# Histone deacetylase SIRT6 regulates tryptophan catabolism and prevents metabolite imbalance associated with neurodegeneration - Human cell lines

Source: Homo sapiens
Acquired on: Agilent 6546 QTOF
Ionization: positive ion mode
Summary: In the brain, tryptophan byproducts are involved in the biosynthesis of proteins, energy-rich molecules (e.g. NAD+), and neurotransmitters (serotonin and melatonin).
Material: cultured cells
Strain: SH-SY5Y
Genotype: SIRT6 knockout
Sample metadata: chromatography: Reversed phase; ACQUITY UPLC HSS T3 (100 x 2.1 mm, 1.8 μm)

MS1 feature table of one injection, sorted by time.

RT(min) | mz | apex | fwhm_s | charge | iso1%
8.45 | 789.866 | 8.4e4 | 5 | 2 | 83
8.45 | 217.154 | 7.5e4 | 6 | - | -
8.45 | 481.174 | 5.7e4 | 6 | - | -
8.45 | 800.857 | 4.9e4 | 5 | 2 | 90
8.45 | 251.185 | 2.4e4 | 8 | - | -
8.45 | 253.104 | 2.3e4 | 6 | - | -
8.45 | 199.094 | 1.7e4 | 5 | - | -
8.47 | 403.680 | 3.8e4 | 5 | - | -
8.47 | 290.142 | 2.9e4 | 5 | - | -
8.51 | 90.976 | 9.7e4 | 100 | - | -
8.51 | 80.948 | 5.2e4 | 55 | - | -
8.51 | 537.150 | 4.6e4 | 11 | - | -
8.51 | 146.165 | 2.7e4 | 33 | - | -
8.51 | 358.269 | 1.8e4 | 13 | - | -
8.51 | 179.064 | 1.8e4 | 5 | - | -
8.53 | 208.097 | 7.7e4 | 5 | - | -
8.53 | 122.060 | 5.8e4 | 5 | - | -
8.53 | 156.042 | 4.0e4 | 29 | - | -
8.55 | 138.055 | 9.1e4 | 6 | - | -
8.55 | 137.060 | 2.8e4 | 5 | - | -
8.55 | 223.094 | 2.8e4 | 6 | - | -
8.55 | 619.274 | 2.3e4 | 9 | - | -
8.57 | 172.042 | 1.1e5 | 8 | - | -
8.57 | 440.148 | 8.7e4 | 5 | 1 | 24
8.59 | 229.141 | 7.3e4 | 11 | - | -
8.59 | 269.136 | 2.9e4 | 6 | - | -
8.59 | 398.172 | 2.1e4 | 9 | - | -
8.59 | 376.188 | 1.9e4 | 5 | - | -
8.59 | 456.986 | 1.7e4 | 6 | - | -
8.59 | 339.100 | 1.6e4 | 5 | - | -
8.61 | 220.096 | 9.4e4 | 5 | - | -
8.61 | 347.082 | 8.5e4 | 8 | 1 | 19
8.61 | 753.082 | 8.5e4 | 6 | 1 | 42
8.61 | 399.027 | 8.5e4 | 8 | 1 | 24
8.61 | 285.130 | 7.3e4 | 5 | - | -
8.61 | 393.019 | 7.1e4 | 6 | - | -
8.61 | 639.227 | 6.7e4 | 5 | - | -
8.61 | 617.245 | 6.7e4 | 4 | - | -
8.61 | 246.021 | 3.7e4 | 6 | - | -
8.61 | 281.135 | 3.5e4 | 8 | - | -
8.61 | 230.046 | 3.5e4 | 6 | 2 | 43
8.61 | 276.063 | 2.9e4 | 5 | - | -
8.61 | 253.104 | 2.7e4 | 6 | - | -
8.61 | 457.988 | 2.0e4 | 6 | - | -
8.61 | 257.147 | 1.6e4 | 15 | - | -
8.63 | 132.077 | 4.9e4 | 188 | - | -
8.63 | 417.037 | 3.7e4 | 6 | - | -
8.63 | 224.125 | 3.0e4 | 5 | - | -
8.63 | 311.145 | 2.6e4 | 10 | - | -
8.63 | 247.021 | 1.9e4 | 6 | - | -
8.63 | 914.968 | 1.9e4 | 5 | - | -
8.63 | 319.132 | 1.7e4 | 11 | - | -
8.66 | 661.235 | 5.2e4 | 5 | - | -
8.66 | 751.135 | 3.0e4 | 6 | - | -
8.66 | 267.120 | 2.7e4 | 8 | - | -
8.66 | 241.104 | 2.2e4 | 5 | - | -
8.66 | 729.153 | 2.1e4 | 5 | - | -
8.66 | 642.188 | 2.0e4 | 5 | - | -
8.68 | 683.216 | 7.7e4 | 5 | - | -
8.68 | 160.042 | 7.6e4 | 6 | - | -
8.68 | 210.112 | 3.6e4 | 6 | - | -
8.68 | 454.163 | 3.3e4 | 5 | - | -
8.68 | 474.189 | 3.1e4 | 5 | - | -
8.68 | 913.022 | 2.7e4 | 8 | - | -
8.68 | 265.106 | 2.5e4 | 8 | - | -
8.68 | 216.548 | 2.2e4 | 6 | - | -
8.68 | 419.061 | 1.9e4 | 5 | - | -
8.68 | 369.224 | 1.8e4 | 13 | - | -
8.68 | 457.015 | 1.7e4 | 5 | - | -
8.70 | 397.080 | 7.4e4 | 9 | 1 | 20
8.70 | 357.087 | 6.2e4 | 5 | - | -
8.70 | 749.188 | 3.3e4 | 6 | - | -
8.70 | 164.143 | 2.9e4 | 6 | - | -
8.70 | 329.153 | 2.7e4 | 9 | - | -
8.70 | 83.060 | 2.3e4 | 368 | - | -
8.72 | 362.253 | 1.0e5 | 5 | 1 | 22
8.72 | 255.120 | 2.0e4 | 8 | - | -
8.74 | 410.137 | 1.3e5 | 5 | 1 | 24
8.74 | 130.123 | 2.0e4 | 10 | - | -
8.74 | 176.143 | 2.0e4 | 5 | - | -
8.76 | 193.083 | 6.0e4 | 5 | - | -
8.76 | 171.101 | 4.1e4 | 6 | - | -
8.76 | 267.156 | 3.5e4 | 6 | - | -
8.76 | 253.104 | 3.2e4 | 6 | - | -
8.76 | 188.128 | 2.5e4 | 5 | - | -
8.76 | 872.952 | 1.9e4 | 46 | - | -
8.78 | 142.123 | 2.8e4 | 5 | - | -
8.80 | 332.243 | 6.7e4 | 5 | - | -
8.82 | 299.109 | 7.7e4 | 9 | 1 | 14
8.82 | 986.163 | 4.9e4 | 20 | - | -
8.82 | 862.894 | 1.7e4 | 20 | - | -
8.82 | 863.185 | 1.7e4 | 21 | 1 | 52
8.84 | 900.410 | 4.0e4 | 20 | - | -
8.84 | 986.067 | 3.7e4 | 24 | 1 | 45
8.84 | 900.758 | 1.8e4 | 23 | - | -
8.84 | 941.657 | 1.7e4 | 29 | 1 | 66
8.84 | 941.699 | 1.6e4 | 19 | - | -
8.86 | 174.185 | 1.1e5 | 5 | - | -
8.86 | 941.292 | 4.1e4 | 23 | - | -
8.86 | 986.018 | 3.6e4 | 24 | 1 | 35
